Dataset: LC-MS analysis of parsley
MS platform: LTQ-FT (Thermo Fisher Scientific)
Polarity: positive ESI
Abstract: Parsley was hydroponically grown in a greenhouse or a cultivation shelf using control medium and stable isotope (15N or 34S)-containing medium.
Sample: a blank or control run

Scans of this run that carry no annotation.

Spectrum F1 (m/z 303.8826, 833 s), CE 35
m/z (Th)	rel. int.
218.9165	76
245.2386	21
256.8410	21
262.8449	1000
280.1074	26
280.8023	233
283.1391	22
285.2288	34

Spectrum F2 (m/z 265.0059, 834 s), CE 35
m/z (Th)	rel. int.
81.0088	45
93.0863	29
96.9807	65
110.9190	67
130.1398	35
132.1220	30
137.0112	38
151.1558	64
152.0519	37
152.9598	45
174.2044	68
189.0675	38
191.0314	668
195.1651	134
209.1601	241
218.0823	43
218.9896	212
221.0656	427
223.9603	201
229.0815	158
232.8698	137
237.0795	96
238.7278	91
241.9999	71
244.2438	145
245.9309	73
247.0442	1000
248.7972	206
253.9804	52
254.8918	94

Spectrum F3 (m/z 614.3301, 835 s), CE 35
m/z (Th)	rel. int.
342.6609	104
481.8872	175
510.9535	1000
555.0322	512
566.5953	464
569.1153	199
570.7839	345
581.7045	199
585.9760	376
591.7674	235
596.9608	203
599.5782	151

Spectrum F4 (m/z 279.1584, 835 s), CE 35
m/z (Th)	rel. int.
148.9048	386
166.9371	248
201.0967	27
203.8885	53
204.8281	1000
221.0303	28
232.9753	32
236.1711	20
237.7841	167
246.8648	52
250.9434	59
251.9313	62
261.0633	141

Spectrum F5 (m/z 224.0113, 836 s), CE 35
m/z (Th)	rel. int.
97.1203	46
136.8387	56
149.0515	24
152.0223	75
153.0724	79
177.0440	54
178.0090	57
181.1706	20
182.8642	1000
191.9805	357
193.1736	25
201.0648	36
204.0379	34
205.9661	723
206.9491	310
208.0972	185
209.0848	47
210.0241	55

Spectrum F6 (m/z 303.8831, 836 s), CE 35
m/z (Th)	rel. int.
218.8956	64
245.2727	42
257.0792	29
261.9266	33
262.9161	1000
280.8598	296
285.0817	68
286.1945	37
294.7238	43

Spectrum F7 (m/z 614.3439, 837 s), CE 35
m/z (Th)	rel. int.
273.2196	170
484.3223	155
493.7382	201
552.8604	55
567.7885	169
570.6540	373
571.2912	72
573.1355	124
573.8434	141
585.9552	438
588.8898	188
591.2039	415
593.7956	204
595.0668	55
596.3072	1000
607.3390	824

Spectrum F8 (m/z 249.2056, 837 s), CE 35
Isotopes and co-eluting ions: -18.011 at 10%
m/z (Th)	rel. int.
101.0024	55
114.9506	368
116.9410	101
158.8983	25
173.1572	1000
174.9448	99
176.9611	23
189.2284	57
190.9007	32
193.0642	61
202.9672	63
207.8814	114
208.9639	55
217.1207	31
221.0334	42
226.0845	22
231.0454	228

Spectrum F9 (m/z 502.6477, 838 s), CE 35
m/z (Th)	rel. int.
177.0937	365
227.0165	247
324.3853	271
372.4104	324
390.1702	348
415.0595	250
439.3076	95
456.2484	416
457.0091	161
461.8940	116
466.2625	204
468.8563	98
475.6884	746
478.7184	85
485.1308	976
487.8002	348
488.6833	204
493.2222	1000

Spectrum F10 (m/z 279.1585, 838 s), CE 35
m/z (Th)	rel. int.
149.0230	457
166.9245	203
204.8910	1000
233.1241	35
237.0723	44
237.9833	139
242.7451	27
246.9900	38
251.9578	38
261.0623	93
269.9832	20

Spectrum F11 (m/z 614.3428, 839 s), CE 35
m/z (Th)	rel. int.
311.1611	83
468.1341	133
476.3354	909
499.1448	397
520.8652	157
533.4379	62
534.9407	114
535.7358	108
559.9737	483
567.4309	406
569.2858	406
571.9161	453
572.8265	242
577.7833	112
578.8554	428
586.7639	55
596.2574	659
597.7555	243
605.2689	1000
607.0251	171

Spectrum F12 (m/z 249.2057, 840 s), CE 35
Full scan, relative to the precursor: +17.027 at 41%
m/z (Th)	rel. int.
101.0352	37
114.9653	353
116.9353	122
132.8957	21
173.0578	1000
174.9868	124
189.0459	29
191.1252	30
192.9953	22
203.1486	64
205.0430	22
208.0657	157
217.0891	62
219.0863	36
220.9575	46
225.8141	23
231.1051	207

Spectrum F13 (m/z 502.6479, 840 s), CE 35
m/z (Th)	rel. int.
220.8942	194
280.9615	177
354.1255	72
385.0208	675
417.1018	135
441.2431	188
457.1250	857
459.0094	1000
461.7929	59
466.7068	71
470.7089	86
471.9874	392
474.5510	96
475.9585	111
484.0616	54
485.0352	90
486.2534	137
487.2675	251
488.1250	133
494.4028	87
498.1814	176

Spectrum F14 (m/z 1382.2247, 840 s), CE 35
m/z (Th)	rel. int.
1335.6016	1000
1336.2744	667
1367.2627	638

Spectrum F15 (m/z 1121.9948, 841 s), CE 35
m/z (Th)	rel. int.
541.2140	40
646.3065	34
678.3275	51
766.1382	100
767.1555	45
778.1635	137
779.1571	50
789.8993	40
791.0734	48
799.1895	35
808.5211	22
858.2762	32
870.0596	86
878.2247	343
879.1763	25
889.8715	94
890.5060	43
891.1942	48
970.0641	54
990.1193	1000
991.0811	127
1075.4523	21
1078.2808	29

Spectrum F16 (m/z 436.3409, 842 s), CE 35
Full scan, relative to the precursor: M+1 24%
m/z (Th)	rel. int.
278.9807	28
391.0037	1000
394.9422	35
418.0373	52

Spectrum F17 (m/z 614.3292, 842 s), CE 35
m/z (Th)	rel. int.
470.3412	235
521.8855	458
538.9588	783
568.7899	921
570.8272	708
572.6746	606
573.3760	755
574.2095	261
591.7774	343
595.3751	593
596.1306	1000

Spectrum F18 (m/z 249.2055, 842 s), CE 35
m/z (Th)	rel. int.
115.0019	281
117.0029	170
133.1730	24
172.9454	1000
174.9971	99
193.0197	56
203.1288	28
207.0769	21
207.8966	46
216.9992	23
218.8679	38
230.9559	173

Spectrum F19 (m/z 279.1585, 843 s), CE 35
m/z (Th)	rel. int.
148.9853	300
166.9588	190
201.1817	40
204.8482	1000
235.0051	63
237.9670	135
246.8982	56
251.0688	30
251.9473	22
260.9568	107
261.8577	31

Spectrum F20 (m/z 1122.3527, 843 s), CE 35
m/z (Th)	rel. int.
343.2261	25
554.1083	60
555.2017	36
565.1691	40
597.2475	33
655.1803	22
656.0832	27
666.2413	61
677.7873	32
766.2913	31
767.0220	41
778.1793	72
779.1940	23
790.3557	34
858.1472	34
869.9944	23
878.1971	296
879.1947	92
890.1644	244
890.8749	54
990.2722	1000
991.0826	74
1066.1570	26

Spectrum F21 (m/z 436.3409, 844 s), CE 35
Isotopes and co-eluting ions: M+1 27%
m/z (Th)	rel. int.
149.1111	31
279.1805	38
390.9629	1000
394.9576	40

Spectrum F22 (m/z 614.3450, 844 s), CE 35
m/z (Th)	rel. int.
523.7249	181
525.5009	253
539.2386	214
567.7294	210
569.8301	419
570.7650	292
571.9725	249
572.7016	242
584.8405	351
585.7916	100
593.4313	468
594.0544	257
595.6736	511
598.2648	523
604.9353	1000

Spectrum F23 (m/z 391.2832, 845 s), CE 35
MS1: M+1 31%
m/z (Th)	rel. int.
113.1134	46
148.9719	1000
149.8750	613
167.0120	274
168.0844	89
210.1688	46
211.2120	35
261.0813	66
278.9987	192
279.9683	189
297.3118	56
303.0128	44
311.1683	85
318.9686	20
347.0145	139
348.0341	124
350.9530	204
363.0396	25
364.2874	41
374.0384	182
381.6703	68

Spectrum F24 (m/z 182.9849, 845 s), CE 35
m/z (Th)	rel. int.
141.8783	1000

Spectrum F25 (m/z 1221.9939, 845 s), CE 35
m/z (Th)	rel. int.
588.3474	34
666.1847	59
766.2045	112
766.9167	33
778.3014	136
858.2412	57
878.2628	277
879.0239	21
890.2417	211
890.9971	21
957.9281	33
965.7817	43
976.0673	22
978.2438	135
979.0986	31
990.1935	627
991.2368	63
1090.1754	1000
1091.2207	43
1106.9196	28

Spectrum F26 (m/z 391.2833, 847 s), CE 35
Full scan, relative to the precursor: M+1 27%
m/z (Th)	rel. int.
149.0771	1000
150.1359	732
166.9881	214
176.1588	55
260.2504	53
278.8839	117
280.0293	357
302.9536	150
321.1889	27
345.7265	22
350.7684	114
360.0390	76
366.8811	93
374.1709	217
375.1044	103
377.8668	29
381.8616	37

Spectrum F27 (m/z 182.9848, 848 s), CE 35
m/z (Th)	rel. int.
141.8338	1000

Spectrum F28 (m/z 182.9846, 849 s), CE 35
m/z (Th)	rel. int.
141.8809	1000

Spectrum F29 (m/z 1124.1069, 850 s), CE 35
m/z (Th)	rel. int.
737.8967	262
779.1606	763
780.0493	322
792.3010	1000
879.2576	432
892.2104	169
971.3047	111
1042.8767	614
1106.4360	88
1107.3713	662
1109.7938	474

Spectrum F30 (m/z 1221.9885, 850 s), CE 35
m/z (Th)	rel. int.
553.1520	31
663.0580	22
666.2214	28
766.2248	91
778.1016	146
858.0170	35
866.3019	28
867.1265	23
878.0632	193
878.8792	89
887.1593	34
890.1234	172
969.9869	41
978.0601	231
979.1427	27
990.0692	551
991.1133	57
1070.2115	65
1090.1292	1000
1091.1249	104

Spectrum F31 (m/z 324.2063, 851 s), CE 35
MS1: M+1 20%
m/z (Th)	rel. int.
212.1403	32
268.1740	1000

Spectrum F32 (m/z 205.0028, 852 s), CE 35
m/z (Th)	rel. int.
87.0424	33
107.1228	37
121.0454	45
131.0018	75
133.0003	60
149.1020	339
157.1243	30
158.9829	188
160.8868	235
161.9881	34
163.1888	348
164.0513	638
168.8625	27
172.9071	1000
173.9324	29
175.1224	29
176.0992	21
176.8830	93
180.8098	82
181.9013	117
187.0345	943
189.2195	80
189.8555	36
196.1418	79

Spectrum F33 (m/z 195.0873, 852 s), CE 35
m/z (Th)	rel. int.
89.0591	34
133.0663	52
138.1046	1000
151.0144	52
153.9468	42
162.9577	205
167.0690	22
176.9339	773
178.9690	32
181.0186	42

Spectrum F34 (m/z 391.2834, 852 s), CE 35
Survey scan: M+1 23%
m/z (Th)	rel. int.
121.0298	24
135.0240	58
145.0786	39
147.1478	35
148.9857	1000
150.1148	734
166.9254	420
167.9337	254
235.2405	70
260.3184	135
261.0713	44
261.8493	107
275.3147	38
280.2097	78
299.9351	32
302.9994	98
328.8703	55
329.7446	100
330.9901	36
345.9636	80
347.3194	24
347.9294	45
350.9915	205
357.0888	63
364.2035	98
372.0262	65
374.1594	593
382.8135	59

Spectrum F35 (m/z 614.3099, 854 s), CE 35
m/z (Th)	rel. int.
483.7491	337
485.0256	73
525.8463	445
542.5464	256
555.2382	234
567.5543	627
571.9622	210
573.3664	642
581.6823	171
585.7580	361
586.9224	122
592.7597	692
596.6070	1000
597.4647	89

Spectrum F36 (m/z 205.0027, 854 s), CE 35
m/z (Th)	rel. int.
132.8569	71
134.8426	44
146.9013	30
148.0765	55
149.0520	338
150.9905	53
158.8790	378
162.9806	249
164.0103	1000
172.9443	999
174.7946	28
177.0360	162
179.0720	20
180.9270	188
181.8748	221
187.0171	882
196.0493	59

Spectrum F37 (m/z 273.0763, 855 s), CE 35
m/z (Th)	rel. int.
99.0068	31
123.0722	23
148.9999	48
174.1168	31
175.2150	30
177.1843	39
187.1261	51
195.1183	24
209.9170	21
229.1042	30
231.9127	384
238.0500	57
240.8149	347
249.9747	50
254.9355	1000

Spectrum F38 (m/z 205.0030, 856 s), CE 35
m/z (Th)	rel. int.
87.0479	60
106.9782	78
109.1427	30
115.0475	50
117.0696	21
120.9699	25
126.9879	88
131.9332	43
135.1100	20
145.1319	64
149.0339	591
150.9612	96
158.9374	284
160.9828	109
162.9162	359
163.9854	958
172.9971	968
174.8454	20
176.9867	158
181.0313	51
182.0635	296
187.0842	1000
190.1513	41
195.0596	51

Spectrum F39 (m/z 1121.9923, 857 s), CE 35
m/z (Th)	rel. int.
666.1343	64
756.3362	35
758.0787	30
766.1675	20
766.9046	22
778.0726	112
779.1375	54
790.2086	107
878.0397	205
878.9600	51
890.1483	305
891.0432	44
969.9777	46
990.2028	1000
990.9080	82

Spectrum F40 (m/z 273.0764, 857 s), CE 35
m/z (Th)	rel. int.
121.0184	32
123.0325	20
159.0759	26
160.8383	30
172.0130	26
184.9257	29
193.0715	21
201.1019	23
202.9576	26
204.1286	35
214.1475	53
215.0443	64
217.1563	74
224.2613	27
227.1087	32
227.8808	31
229.2218	36
232.0197	310
240.8890	470
245.0367	145
249.8509	63
252.1195	86
254.9415	1000
